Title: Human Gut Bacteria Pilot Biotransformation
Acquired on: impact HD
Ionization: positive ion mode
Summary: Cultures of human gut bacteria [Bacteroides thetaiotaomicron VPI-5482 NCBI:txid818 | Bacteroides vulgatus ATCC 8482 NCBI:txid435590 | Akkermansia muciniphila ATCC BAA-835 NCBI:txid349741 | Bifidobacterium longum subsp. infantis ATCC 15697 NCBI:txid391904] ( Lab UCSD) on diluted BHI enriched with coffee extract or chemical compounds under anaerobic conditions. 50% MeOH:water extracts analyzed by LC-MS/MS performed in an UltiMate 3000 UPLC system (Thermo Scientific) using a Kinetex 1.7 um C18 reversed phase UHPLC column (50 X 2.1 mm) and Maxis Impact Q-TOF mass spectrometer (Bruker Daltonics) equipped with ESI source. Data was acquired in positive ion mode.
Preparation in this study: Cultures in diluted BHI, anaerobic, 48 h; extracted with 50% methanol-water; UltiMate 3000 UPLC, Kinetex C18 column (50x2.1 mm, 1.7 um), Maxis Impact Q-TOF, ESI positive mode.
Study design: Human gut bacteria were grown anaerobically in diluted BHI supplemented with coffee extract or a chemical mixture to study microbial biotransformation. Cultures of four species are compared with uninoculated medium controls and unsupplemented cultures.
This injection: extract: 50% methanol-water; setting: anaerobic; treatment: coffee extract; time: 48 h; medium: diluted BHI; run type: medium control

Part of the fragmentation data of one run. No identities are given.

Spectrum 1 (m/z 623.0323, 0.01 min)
S, 40-100% | 540.0022,623.0318
M, 10-40% | 393.9591,413.9668,415.9612,455.9811,475.9860,477.9827,558.0136
W, 0-10% | 289.9251,331.9397,351.9472,353.9417,373.9504,457.9749,541.0061,559.0192

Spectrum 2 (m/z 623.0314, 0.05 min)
S, 40-100% | 540.0027,623.0322
M, 10-40% | 393.9602,415.9638,455.9792,475.9891,477.9833,558.0135
W, 0-10% | 289.9257,331.9395,351.9456,353.9408,413.9671,457.9759,541.0044

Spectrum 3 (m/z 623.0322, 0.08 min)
S, 40-100% | 540.0028,623.0316
M, 10-40% | 393.9597,413.9663,415.9613,455.9801,475.9863,477.9839,558.0133
W, 0-10% | 289.9238,331.9391,351.9442,353.9414,478.9832,541.0067

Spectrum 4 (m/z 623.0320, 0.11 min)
S, 40-100% | 540.0024,623.0326
M, 10-40% | 393.9597,455.9799,475.9881,477.9828,558.0144
W, 0-10% | 289.9243,331.9381,351.9459,413.9675,415.9622,457.9745,541.0066

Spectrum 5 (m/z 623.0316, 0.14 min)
S, 40-100% | 540.0025,623.0317
M, 10-40% | 393.9603,455.9795,475.9866,477.9835,558.0143
W, 0-10% | 289.9234,331.9381,351.9460,413.9672,415.9611,541.0060,559.0172

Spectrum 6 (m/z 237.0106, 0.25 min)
S, 40-100% | 110.0265,235.0929
M, 10-40% | 82.0008,92.9952,104.0612,104.9482,116.0041,160.0030,162.0704,178.9915,207.0971,237.0112
W, 0-10% | 80.8968,80.9922,95.0184,120.9969,125.0342,132.9476,140.0401,151.0248,154.0394,162.0115,163.9641,166.0251,181.9765,197.0038,217.0827,218.9984

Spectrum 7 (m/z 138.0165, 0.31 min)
S, 40-100% | 94.0167,118.9929,138.0167
M, 10-40% | 77.9823,92.0005,93.0085,110.0156,125.0070,136.0234
W, 0-10% | 64.9832,78.9888,79.9982,81.9894,91.0064,91.9747,92.9791,93.9923,95.0005,95.0203,95.9965,107.0038,107.0282,108.0008,109.0063,119.9978

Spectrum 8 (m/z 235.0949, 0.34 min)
S, 40-100% | 110.0271,235.0953
M, 10-40% | 146.0232
W, 0-10% | 70.0112,80.9933,82.0010,83.0093,84.0304,86.0466,92.9963,111.0299,120.9974,124.0345,137.0323,138.0272,149.0347,154.0388,155.0469,162.0696,166.0274,207.0961,217.0824

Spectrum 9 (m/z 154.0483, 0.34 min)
S, 40-100% | 78.9697,109.0082
M, 10-40% | 63.9408,70.0111,79.9985,83.0086,107.0252,107.9984,108.0363,110.0082,110.0271,134.9911,136.0372,152.0361
W, 0-10% | 79.0031,82.0011,84.0315,85.0171,93.0003,98.0125,106.9901,109.9939,112.0437,123.0630,125.0061,127.0470,135.9981,152.0667

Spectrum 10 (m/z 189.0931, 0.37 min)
S, 40-100% | 86.0469
M, 10-40% | 84.0302,110.0157,144.0426,160.0773
W, 0-10% | 69.0164,70.0111,72.0281,85.0371,116.0310,119.0274,120.0400,129.0150,145.0495,148.0396,158.0669,161.0500,161.0792,187.0649

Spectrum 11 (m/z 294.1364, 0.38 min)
S, 40-100% | 84.0304,230.1138,258.1123
M, 10-40% | 86.0466,87.9898,107.0041,120.0386,128.0664,136.0368,143.0197,161.0340,212.1012,217.1275,231.1173,275.1215,276.1243
W, 0-10% | 72.0267,86.9820,96.9809,98.0493,110.0267,111.9957,126.9986,129.0626,130.0100,132.0620,210.0852,259.1145

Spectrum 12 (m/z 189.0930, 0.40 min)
S, 40-100% | 86.0464
M, 10-40% | 84.0299,110.0174,132.0422,144.0434,160.0772
W, 0-10% | 69.0146,70.0107,82.0139,85.0341,87.0496,95.0027,99.0183,105.0250,112.0440,118.0226,120.0384,130.0235,133.0128,134.0210,139.0496,142.0841,145.0489,158.0625,160.0452,161.0826,186.0587,187.0545

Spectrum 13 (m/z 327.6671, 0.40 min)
S, 40-100% | 84.0301,110.0269,227.0887
M, 10-40% | 129.0618,155.0456
W, 0-10% | 70.0104,86.0461,111.0298,112.0434,127.0459,136.0370,138.0270,143.0797,156.0417,166.0265,169.0281,173.0599,175.0858,181.0761,187.0407,209.0759,213.0958,228.0908,241.0950,251.1282,290.1418,298.1216,308.1537

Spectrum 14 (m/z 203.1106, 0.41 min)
S, 40-100% | 86.0463,107.0277
M, 10-40% | 70.0109,84.0305,123.0141,126.0142,130.0240,132.0413,132.0610,144.0423,158.0612,159.0672,186.0616,187.0688
W, 0-10% | 87.0508,108.0005,112.0418,118.9785,120.0386,125.0072,129.0608,134.0210,146.0591,160.0311,172.0433,174.0562,188.0697,201.0745

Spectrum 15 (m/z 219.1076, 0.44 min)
S, 40-100% | 86.0465,110.0272,132.0621
M, 10-40% | 72.0269,84.0302,98.9287,130.0251,132.0051,136.0237,148.0249,160.0275
W, 0-10% | 59.9873,70.0093,83.0087,83.9942,92.9967,107.0273,111.0300,116.9436,120.0399,132.0399,149.0291,151.0248,157.0416,158.0262,158.0586,173.0961,176.0658

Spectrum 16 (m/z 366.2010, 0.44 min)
S, 40-100% | 110.0269,166.0276
M, 10-40% | 120.0384,156.0412,178.1024,223.1296,234.0997,235.0957,251.1281,253.1076
W, 0-10% | 84.0301,86.0463,95.0125,111.0302,116.0276,129.0617,132.0616,138.0272,157.0985,166.0518,167.0306,179.1041,190.1040,203.1109,224.1323,229.1297,236.0973,252.1319

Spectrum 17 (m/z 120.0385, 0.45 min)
S, 40-100% | 91.0057,103.0080
M, 10-40% | 76.9855,102.0000,104.0126,104.9996,118.0225,120.0383
W, 0-10% | 80.9818,92.0047,93.0227,95.0014,106.0038,107.0293

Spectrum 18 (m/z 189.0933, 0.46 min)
S, 40-100% | 86.0466
M, 10-40% | 132.0623
W, 0-10% | 72.0266,84.0299,87.0505,110.0148,143.0806,144.0435,160.0773,187.0599

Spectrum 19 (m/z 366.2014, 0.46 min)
S, 40-100% | 110.0269,166.0276
M, 10-40% | 120.0388,132.0627,156.0417,178.1026,203.1113,223.1299,234.0997,235.0956,251.1284
W, 0-10% | 84.0296,86.0462,95.0124,111.0298,116.0275,129.0623,138.0276,157.0979,166.0516,167.0302,179.1053,190.1046,224.1318,229.1301,236.0982,252.1318,253.1080

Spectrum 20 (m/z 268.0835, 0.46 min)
S, 40-100% | 136.0230
M, 10-40% | 86.0465,132.0623,143.0804
W, 0-10% | 84.0304,110.0272,118.9928,120.0388,129.0620,137.0254,189.0941

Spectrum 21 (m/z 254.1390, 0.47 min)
S, 40-100% | 195.0839
M, 10-40% | 98.0130,125.0300,167.0845,196.0875
W, 0-10% | 70.0109,98.9287,110.0266,120.0387,122.0544,152.0710,154.0388,168.0878,169.0998,194.0997,197.0992,254.1390

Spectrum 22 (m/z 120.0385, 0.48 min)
S, 40-100% | 91.0055,103.0083
M, 10-40% | 76.9866,102.0002,104.0112,104.9991,118.0222,120.0382
W, 0-10% | 77.9924,80.9825,92.0081,93.0119,95.0020,106.0021,107.0264

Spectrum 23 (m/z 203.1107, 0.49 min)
S, 40-100% | 86.0462
M, 10-40% | 84.0303,132.0619,158.0817
W, 0-10% | 70.0109,83.9946,87.0505,91.0059,95.0133,98.0505,103.0087,107.0282,107.9998,110.0254,120.0379,124.0349,125.0294,126.0145,130.0237,144.0424,158.0605,160.0356,160.9681,162.0566,184.0453,186.0620,187.0641,201.0740

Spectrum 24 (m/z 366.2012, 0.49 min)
S, 40-100% | 110.0270,166.0278
M, 10-40% | 86.0465,120.0384,132.0620,156.0418,178.1023,203.1109,223.1301,234.0994,235.0957,251.1280
W, 0-10% | 70.0106,84.0298,95.0131,111.0294,116.0278,129.0619,136.0366,138.0272,157.0984,166.0511,167.0310,190.1039,203.0739,229.1299,253.1070,281.1315

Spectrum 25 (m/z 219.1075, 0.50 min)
S, 40-100% | 86.0465,98.9279,110.0264
M, 10-40% | 59.9877,70.0102,72.0267,83.0091,83.9932,84.0308,95.0135,116.9436,120.0388,130.0249,132.0052,132.0406,132.0622,134.9576,146.0590,148.0309,158.0260,160.0296,160.9680,174.0596
W, 0-10% | 87.0501,108.0019,128.0681,157.0430,173.0947

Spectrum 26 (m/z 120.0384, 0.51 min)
S, 40-100% | 91.0052,103.0082
M, 10-40% | 76.9863,102.0006,104.9992,118.0219,120.0376
W, 0-10% | 80.9828,85.9566,92.0024,93.0150,94.0222,94.9991,104.0117,107.0278,110.0138,117.0151

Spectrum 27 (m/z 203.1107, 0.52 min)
S, 40-100% | 86.0464,132.0623
M, 10-40% | 84.0312,120.0392,158.0824
W, 0-10% | 70.0115,87.0501,94.9743,103.0085,107.0267,110.0274,112.0405,124.0328,126.0131,130.0244,132.0413,133.0670,134.0209,139.0468,148.0378,158.0627,159.0306,160.0412,174.0592,175.0558,186.0223,186.0605,201.0765

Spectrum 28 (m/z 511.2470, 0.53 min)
S, 40-100% | 127.0459,155.0463,187.0776
M, 10-40% | 70.0104,129.0611,171.0442,244.1053,268.1080,325.1356,357.1643,454.2226,511.2480
W, 0-10% | 84.0301,86.0464,120.0377,128.0487,136.0233,143.0433,156.0486,167.0484,173.0950,188.0797,203.0750,211.0831,250.0955,358.1663,455.2267,493.2362

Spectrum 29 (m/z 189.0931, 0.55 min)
S, 40-100% | 86.0465
M, 10-40% | 120.0376,132.0615
W, 0-10% | 69.0151,70.0109,84.0301,87.0511,103.0080,121.0411

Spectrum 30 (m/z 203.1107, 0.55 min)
S, 40-100% | 86.0462
M, 10-40% | 84.0298,132.0631
W, 0-10% | 70.0088,87.0496,94.9754,95.9977,107.0297,107.9984,110.0294,112.9899,120.0382,124.0332,126.0142,132.0418,134.0208,144.0429,146.0208,147.0327,148.0371,158.0588,158.0838,160.0386,160.9683,172.0415,175.0874,186.0603,201.0757
